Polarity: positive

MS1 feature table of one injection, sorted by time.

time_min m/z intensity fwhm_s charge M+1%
14.74 549.521 6.6e1 17 - -
14.74 610.632 6.3e1 6 - -
14.74 461.399 5.8e1 7 - -
14.74 457.460 5.0e1 9 - -
14.75 489.427 7.5e1 13 - -
14.75 567.564 6.1e1 7 - -
14.75 485.390 5.7e1 15 - -
14.75 554.466 5.4e1 4 - -
14.75 654.607 4.8e1 5 - -
14.75 672.529 4.3e1 6 - -
14.76 620.606 9.1e1 6 - -
14.76 449.393 7.2e1 11 - -
14.76 579.563 6.3e1 18 - -
14.76 433.359 5.5e1 10 - -
14.76 144.988 5.3e1 19 - -
14.76 605.587 5.3e1 19 - -
14.76 241.892 4.5e1 8 - -
14.76 616.584 8.0e1 6 - -
14.76 593.577 6.6e1 5 - -
14.76 427.411 5.9e1 10 - -
14.76 649.641 4.6e1 13 - -
14.77 467.448 1.2e2 3 - -
14.77 509.490 1.0e2 7 - -
14.77 551.535 8.6e1 13 - -
14.77 630.595 7.4e1 4 - -
14.77 660.643 5.7e1 17 - -
14.77 635.630 5.4e1 11 - -
14.77 676.667 5.0e1 12 - -
14.78 438.409 1.8e2 10 - -
14.78 536.518 1.6e2 8 - -
14.78 503.442 8.9e1 20 - -
14.78 577.544 8.0e1 6 - -
14.78 489.433 6.9e1 4 - -
14.78 335.282 5.5e1 3 - -
14.79 624.635 7.1e1 4 - -
14.79 486.410 6.9e1 15 - -
14.79 585.507 5.8e1 6 - -
14.80 529.455 8.0e1 6 - -
14.80 423.370 7.2e1 6 - -
14.80 440.360 6.8e1 10 - -
14.80 650.653 6.2e1 7 - -
14.80 243.891 6.1e1 20 - -
14.80 581.583 5.6e1 15 - -
14.80 271.290 4.9e1 11 - -
14.81 532.488 1.5e2 19 - -
14.81 469.461 1.2e2 16 - -
14.81 484.388 1.1e2 6 - -
14.81 463.414 7.0e1 6 - -
14.81 425.388 6.6e1 12 - -
14.81 571.483 6.6e1 8 - -
14.81 674.660 4.6e1 6 - -
14.82 424.386 1.3e2 3 - -
14.82 523.507 9.1e1 9 - -
14.82 441.422 7.7e1 5 - -
14.82 607.602 6.5e1 3 - -
14.82 513.428 5.9e1 2 - -
14.82 572.484 1.3e2 4 - -
14.82 465.421 1.2e2 4 - -
14.82 498.409 9.0e1 18 - -
14.82 596.613 8.6e1 6 - -
14.82 658.631 5.5e1 14 - -
14.83 491.442 1.1e2 8 - -
14.83 514.446 9.8e1 11 - -
14.83 622.630 8.7e1 4 - -
14.83 461.388 6.0e1 7 - -
14.83 633.616 5.6e1 6 - -
14.83 485.497 4.7e1 5 - -
14.84 575.532 7.8e1 13 - -
14.84 489.420 7.5e1 4 - -
14.84 543.473 6.4e1 5 - -
14.84 656.610 6.0e1 12 - -
14.84 485.388 5.8e1 5 - -
14.84 425.393 5.8e1 4 - -
14.84 626.558 4.3e1 4 - -
14.85 582.595 9.3e1 15 - -
14.85 549.514 8.6e1 6 - -
14.85 539.537 8.2e1 6 - -
14.85 421.356 7.1e1 11 - -
14.86 556.476 1.1e2 11 - -
14.86 608.611 1.0e2 20 1 58
14.86 440.351 7.9e1 2 - -
14.86 412.390 6.8e1 4 - -
14.86 380.336 5.5e1 18 - -
14.86 391.294 5.1e1 15 - -
14.86 664.676 4.6e1 5 - -
14.87 590.566 1.3e2 25 - -
14.87 549.520 9.6e1 6 - -
14.87 586.534 9.0e1 5 1 62
14.87 411.370 6.8e1 18 - -
14.87 607.589 6.7e1 4 - -
14.87 672.647 4.6e1 13 1 68
14.87 523.499 1.2e2 3 - -
14.87 396.353 8.1e1 13 - -
14.87 547.511 8.0e1 4 - -
14.87 434.375 7.8e1 5 - -
14.87 527.444 7.1e1 29 - -
14.87 112.522 6.6e1 76 - -
14.87 284.920 6.2e1 5 - -
14.87 703.546 5.0e1 4 - -
14.87 568.472 4.8e1 4 - -
14.88 453.425 1.2e2 15 - -
14.88 474.418 1.0e2 5 - -
14.88 554.468 7.1e1 4 - -
14.88 660.634 6.9e1 6 - -
14.88 420.360 6.4e1 16 - -
14.88 674.667 5.6e1 3 - -
14.88 640.587 5.1e1 5 - -
14.89 460.398 8.3e1 6 - -
14.89 485.492 5.8e1 4 - -
14.89 555.462 5.6e1 4 - -
14.89 658.639 4.9e1 3 - -
14.90 536.523 1.9e2 9 - -
14.90 619.601 7.7e1 9 - -
14.90 515.441 6.8e1 8 - -
14.90 661.639 5.1e1 3 - -
14.90 597.510 4.4e1 4 - -
14.90 569.475 4.2e1 8 - -
14.90 596.492 4.2e1 7 - -
14.91 476.432 1.7e2 3 - -
14.91 746.565 7.1e1 13 - -
14.91 435.371 6.4e1 6 - -
14.91 447.375 5.7e1 5 - -
14.91 601.550 5.4e1 14 - -
14.91 643.591 4.4e1 5 - -
14.92 594.593 1.4e2 13 - -
14.92 567.571 8.9e1 4 - -
14.92 428.431 8.5e1 3 - -
14.92 598.527 8.0e1 12 - -
14.92 419.341 5.9e1 7 - -
14.92 555.567 5.4e1 5 - -
14.92 397.357 4.9e1 7 - -
14.93 577.548 9.4e1 7 - -
14.93 624.652 8.2e1 4 - -
14.93 414.417 6.1e1 9 - -
14.93 678.679 4.2e1 3 - -
14.93 545.496 8.7e1 10 - -
14.93 591.556 7.8e1 6 - -
14.93 631.608 4.5e1 4 - -
14.93 400.395 4.4e1 22 - -
14.94 473.377 8.2e1 4 - -
14.94 449.397 8.0e1 4 - -
14.94 559.498 7.6e1 8 - -
14.95 523.510 1.3e2 4 - -
14.95 602.562 1.3e2 20 - -
14.95 616.573 1.2e2 12 - -
14.95 422.379 9.2e1 25 - -
14.95 615.480 4.6e1 3 - -
14.95 432.364 4.6e1 6 - -
14.96 540.551 1.4e2 17 - -
14.96 613.541 5.6e1 9 - -
14.96 407.349 5.5e1 7 - -
14.96 349.282 4.2e1 4 - -
14.97 549.526 1.1e2 5 - -
14.97 636.633 1.0e2 4 - -
14.97 660.641 9.7e1 11 - -
14.97 607.608 7.0e1 4 - -
14.98 440.425 1.9e2 31 - -
14.98 502.445 1.7e2 19 - -
14.98 455.445 1.4e2 8 - -
14.98 500.422 9.5e1 4 - -
14.98 428.427 7.9e1 5 - -
14.98 658.632 6.6e1 5 - -
14.98 569.587 5.2e1 10 - -
14.98 158.969 4.8e1 16 - -
14.98 598.513 8.3e1 3 - -
14.98 642.589 7.8e1 13 - -
14.98 623.637 6.9e1 7 - -
14.99 484.386 1.3e2 3 - -
14.99 535.513 1.2e2 3 - -
14.99 582.596 1.2e2 9 - -
14.99 648.647 1.1e2 4 - -
14.99 573.521 7.0e1 9 - -
14.99 425.385 6.8e1 6 - -
14.99 654.587 5.5e1 4 - -
15.00 453.429 1.3e2 10 - -
15.00 426.412 1.1e2 29 - -
15.00 517.464 1.1e2 4 - -
15.00 458.379 6.2e1 12 - -
15.01 424.390 1.4e2 13 - -
15.01 632.607 1.3e2 18 1 59
15.02 523.501 1.5e2 7 - -
15.02 487.398 8.1e1 12 - -
15.02 587.539 6.8e1 6 - -
15.02 664.663 6.7e1 10 - -
15.02 457.359 6.0e1 9 - -
15.02 645.620 6.0e1 8 - -
15.02 597.619 5.1e1 4 - -
15.02 443.445 5.0e1 5 - -
15.02 418.351 4.1e1 3 - -
15.03 554.565 1.5e2 18 - -
15.03 512.523 1.3e2 14 - -
15.03 515.448 8.5e1 7 - -
15.03 621.613 7.7e1 14 - -
15.03 527.439 7.5e1 3 - -
15.03 609.621 7.1e1 3 - -
15.03 647.626 5.9e1 13 - -
15.03 790.580 5.0e1 8 1 79
15.03 158.973 4.6e1 7 - -
15.04 507.482 1.9e2 7 - -
15.04 662.657 8.6e1 9 - -
